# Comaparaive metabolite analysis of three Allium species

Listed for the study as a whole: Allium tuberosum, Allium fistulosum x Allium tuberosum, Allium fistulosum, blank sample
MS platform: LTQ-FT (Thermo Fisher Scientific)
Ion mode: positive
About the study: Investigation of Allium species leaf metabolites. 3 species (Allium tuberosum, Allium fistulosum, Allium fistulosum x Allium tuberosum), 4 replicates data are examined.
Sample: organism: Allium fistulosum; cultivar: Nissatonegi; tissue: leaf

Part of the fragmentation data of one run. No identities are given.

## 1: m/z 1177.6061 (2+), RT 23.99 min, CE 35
560.855 ... 34
574.540 ... 15
577.402 ... 100
579.240 ... 15
610.082 ... 20
669.268 ... 47
723.075 ... 10
770.890 ... 13
1015.222 ... 72
1031.358 ... 11

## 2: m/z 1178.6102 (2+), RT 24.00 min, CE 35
415.251 ... 100
416.308 ... 16
543.328 ... 25
577.259 ... 68
687.274 ... 29
718.979 ... 18
722.656 ... 22
723.328 ... 49
724.442 ... 18
739.101 ... 18
833.377 ... 18
869.302 ... 35
870.181 ... 28
885.040 ... 21
996.592 ... 16
1014.983 ... 21
1016.584 ... 30
1141.435 ... 27

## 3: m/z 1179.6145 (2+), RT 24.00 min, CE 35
415.307 ... 27
549.137 ... 100
1910.630 ... 22

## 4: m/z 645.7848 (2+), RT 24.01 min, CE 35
321.549 ... 16
361.866 ... 9
367.413 ... 19
480.236 ... 11
483.457 ... 19
492.192 ... 100
506.567 ... 10
522.272 ... 22
554.904 ... 18
564.795 ... 21
588.568 ... 11
595.136 ... 13
601.120 ... 36
613.174 ... 68
626.999 ... 71
630.434 ... 13
709.432 ... 15
763.500 ... 10

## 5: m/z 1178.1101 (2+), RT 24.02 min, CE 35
397.424 ... 30
415.249 ... 57
439.363 ... 15
525.454 ... 17
543.442 ... 12
577.385 ... 100
579.236 ... 16
687.470 ... 10
707.037 ... 9
721.525 ... 9
723.309 ... 76
851.714 ... 10
868.814 ... 20
869.445 ... 13
885.282 ... 25
977.482 ... 17
1015.271 ... 16
1031.181 ... 17

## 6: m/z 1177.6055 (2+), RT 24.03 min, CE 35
401.179 ... 45
415.312 ... 6
567.342 ... 6
603.247 ... 21
788.401 ... 21
869.347 ... 34
1015.725 ... 69
1127.603 ... 85
1544.796 ... 100

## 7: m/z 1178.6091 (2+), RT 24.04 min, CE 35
397.297 ... 25
415.314 ... 100
507.305 ... 10
559.278 ... 10
577.383 ... 84
578.990 ... 15
669.370 ... 11
687.323 ... 11
723.233 ... 76
739.109 ... 28
815.278 ... 12
833.350 ... 12
869.208 ... 47
885.244 ... 31
995.371 ... 12
997.573 ... 11
1015.361 ... 10
1030.852 ... 10

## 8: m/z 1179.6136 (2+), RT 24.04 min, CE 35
687.306 ... 56
791.076 ... 61
815.119 ... 16
1038.082 ... 100
1135.593 ... 69
1151.240 ... 91

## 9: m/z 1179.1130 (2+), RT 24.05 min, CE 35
397.171 ... 18
415.270 ... 100
416.300 ... 54
525.186 ... 22
561.164 ... 18
577.284 ... 74
578.183 ... 38
687.186 ... 21
705.561 ... 15
723.220 ... 45
724.251 ... 58
868.537 ... 18
869.258 ... 23
870.340 ... 28
885.265 ... 29
886.188 ... 20
1015.150 ... 13
1031.973 ... 22

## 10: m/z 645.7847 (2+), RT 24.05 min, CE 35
211.413 ... 11
287.295 ... 6
303.149 ... 6
356.068 ... 7
374.073 ... 15
394.270 ... 9
443.262 ... 7
470.507 ... 12
481.142 ... 13
492.173 ... 38
493.262 ... 6
523.032 ... 100
524.352 ... 15
585.094 ... 7
587.012 ... 4
590.193 ... 12
613.303 ... 78
627.971 ... 6

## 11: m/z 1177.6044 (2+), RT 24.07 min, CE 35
481.071 ... 77
577.235 ... 24
723.403 ... 41
867.468 ... 19
885.239 ... 100

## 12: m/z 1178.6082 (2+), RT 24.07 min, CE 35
397.325 ... 12
415.298 ... 94
433.118 ... 11
507.184 ... 12
525.274 ... 18
561.239 ... 11
577.226 ... 100
578.082 ... 13
687.073 ... 16
721.372 ... 11
723.282 ... 73
724.330 ... 19
833.189 ... 22
869.183 ... 40
885.281 ... 20
1013.318 ... 10
1031.224 ... 29
1141.514 ... 18
